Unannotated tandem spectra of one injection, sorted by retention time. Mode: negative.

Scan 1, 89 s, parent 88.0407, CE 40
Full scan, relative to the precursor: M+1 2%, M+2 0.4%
54.2123 ... 0.01
54.3395 ... 0.01
58.8142 ... 0.01
63.5986 ... 0.01
79.9814 ... 0.01
88.0407 ... 1.00

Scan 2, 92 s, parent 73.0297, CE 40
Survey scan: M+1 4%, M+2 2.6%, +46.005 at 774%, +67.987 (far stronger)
66.1447 ... 1.00

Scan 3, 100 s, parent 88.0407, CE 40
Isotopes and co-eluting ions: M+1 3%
51.9904 ... 0.01
54.8946 ... 0.01
68.0398 ... 0.01
88.0407 ... 1.00

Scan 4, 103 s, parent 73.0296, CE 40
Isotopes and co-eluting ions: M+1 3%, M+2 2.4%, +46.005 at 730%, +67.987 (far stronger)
53.2795 ... 0.72
55.2150 ... 0.65
56.9921 ... 0.66
65.0888 ... 1.00

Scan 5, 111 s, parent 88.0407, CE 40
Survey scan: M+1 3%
88.0041 ... 0.02
88.0407 ... 1.00

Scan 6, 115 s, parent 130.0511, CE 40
88.0407 ... 1.00
130.0509 ... 0.37

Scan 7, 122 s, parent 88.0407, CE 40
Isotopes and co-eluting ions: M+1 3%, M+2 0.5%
65.3826 ... 0.01
71.0142 ... 0.01
77.3459 ... 0.01
88.0407 ... 1.00

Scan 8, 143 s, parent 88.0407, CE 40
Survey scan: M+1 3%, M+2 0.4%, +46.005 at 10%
53.9426 ... 0.01
54.5750 ... 0.01
66.2747 ... 0.01
81.6188 ... 0.01
88.0407 ... 1.00

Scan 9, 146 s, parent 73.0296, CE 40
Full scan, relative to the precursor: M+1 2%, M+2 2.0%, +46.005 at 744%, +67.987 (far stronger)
54.1542 ... 1.00

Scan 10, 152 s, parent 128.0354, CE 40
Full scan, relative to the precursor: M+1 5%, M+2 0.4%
82.0304 ... 0.03
128.0355 ... 1.00

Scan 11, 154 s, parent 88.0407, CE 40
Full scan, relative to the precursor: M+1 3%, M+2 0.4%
51.3355 ... 0.01
54.8963 ... 0.02
60.8691 ... 0.01
64.7132 ... 0.02
66.8298 ... 0.01
76.4653 ... 0.02
77.2061 ... 0.02
88.0407 ... 1.00

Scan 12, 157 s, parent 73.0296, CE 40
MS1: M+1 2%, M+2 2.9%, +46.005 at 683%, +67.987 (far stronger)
66.1623 ... 1.00

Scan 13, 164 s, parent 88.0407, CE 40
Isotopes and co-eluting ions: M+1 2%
74.6077 ... 0.01
85.6412 ... 0.01
88.0407 ... 1.00

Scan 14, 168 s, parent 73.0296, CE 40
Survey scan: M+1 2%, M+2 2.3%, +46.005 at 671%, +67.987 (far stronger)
66.3812 ... 0.90
67.4173 ... 1.00

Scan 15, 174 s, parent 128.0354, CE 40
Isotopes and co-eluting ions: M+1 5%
82.0304 ... 0.01
128.0355 ... 1.00

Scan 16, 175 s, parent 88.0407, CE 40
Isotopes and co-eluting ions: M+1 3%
52.8593 ... 0.01
53.8935 ... 0.01
60.8377 ... 0.01
71.6593 ... 0.01
80.5470 ... 0.01
83.0433 ... 0.01
88.0407 ... 1.00

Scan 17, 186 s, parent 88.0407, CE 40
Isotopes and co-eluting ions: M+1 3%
55.7256 ... 0.01
64.9015 ... 0.01
66.8444 ... 0.01
66.9119 ... 0.02
79.6248 ... 0.01
88.0407 ... 1.00

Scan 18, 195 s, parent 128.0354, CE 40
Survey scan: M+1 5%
82.0302 ... 0.02
128.0355 ... 1.00

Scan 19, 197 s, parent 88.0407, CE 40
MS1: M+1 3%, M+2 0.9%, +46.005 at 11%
63.9647 ... 0.01
66.0841 ... 0.01
88.0407 ... 1.00

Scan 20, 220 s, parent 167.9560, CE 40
63.2794 ... 0.30
69.6533 ... 0.32
96.3559 ... 0.33
132.8682 ... 1.00
140.9202 ... 0.37

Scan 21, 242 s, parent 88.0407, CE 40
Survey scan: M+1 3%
55.0700 ... 0.01
55.0729 ... 0.01
62.0910 ... 0.01
88.0407 ... 1.00

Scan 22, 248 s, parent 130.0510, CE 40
88.0407 ... 1.00

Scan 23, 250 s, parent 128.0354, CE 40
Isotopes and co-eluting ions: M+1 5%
82.0302 ... 0.02
128.0355 ... 1.00

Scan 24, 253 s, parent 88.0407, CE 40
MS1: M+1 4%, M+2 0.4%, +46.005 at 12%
50.3465 ... 0.01
59.8320 ... 0.01
63.6299 ... 0.01
64.8728 ... 0.01
67.5812 ... 0.01
69.1661 ... 0.01
70.6660 ... 0.01
71.0139 ... 0.01
71.1271 ... 0.02
79.6717 ... 0.01
82.5262 ... 0.01
84.8611 ... 0.01
85.2775 ... 0.02
88.0407 ... 1.00

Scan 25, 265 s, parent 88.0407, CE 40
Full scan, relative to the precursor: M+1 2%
67.9145 ... 0.01
69.8621 ... 0.01
71.0138 ... 0.02
79.4881 ... 0.02
79.5599 ... 0.01
88.0407 ... 1.00

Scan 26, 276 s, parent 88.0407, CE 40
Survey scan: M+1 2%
56.7550 ... 0.01
58.7057 ... 0.02
66.7665 ... 0.01
68.2735 ... 0.01
71.0139 ... 0.02
88.0407 ... 1.00

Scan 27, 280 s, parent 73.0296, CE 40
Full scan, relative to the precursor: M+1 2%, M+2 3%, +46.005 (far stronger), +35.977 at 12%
68.6220 ... 1.00

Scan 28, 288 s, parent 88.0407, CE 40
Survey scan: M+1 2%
52.2899 ... 0.01
54.1340 ... 0.01
59.3361 ... 0.01
71.0139 ... 0.02
74.0810 ... 0.01
88.0407 ... 1.00

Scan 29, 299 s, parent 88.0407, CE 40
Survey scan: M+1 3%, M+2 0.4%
51.1270 ... 0.01
59.2087 ... 0.01
59.8683 ... 0.01
62.1483 ... 0.01
63.2028 ... 0.01
73.6042 ... 0.01
80.0317 ... 0.01
88.0407 ... 1.00

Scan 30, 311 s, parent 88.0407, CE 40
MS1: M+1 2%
60.9860 ... 0.01
64.0100 ... 0.01
64.9145 ... 0.01
79.9710 ... 0.02
88.0407 ... 1.00

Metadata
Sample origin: Mus musculus
Instrument: Thermo Q Exactive Orbitrap
Genotype: myeloid Arg1 knockout (LysM-Cre; Arg1fl/fl)
Material: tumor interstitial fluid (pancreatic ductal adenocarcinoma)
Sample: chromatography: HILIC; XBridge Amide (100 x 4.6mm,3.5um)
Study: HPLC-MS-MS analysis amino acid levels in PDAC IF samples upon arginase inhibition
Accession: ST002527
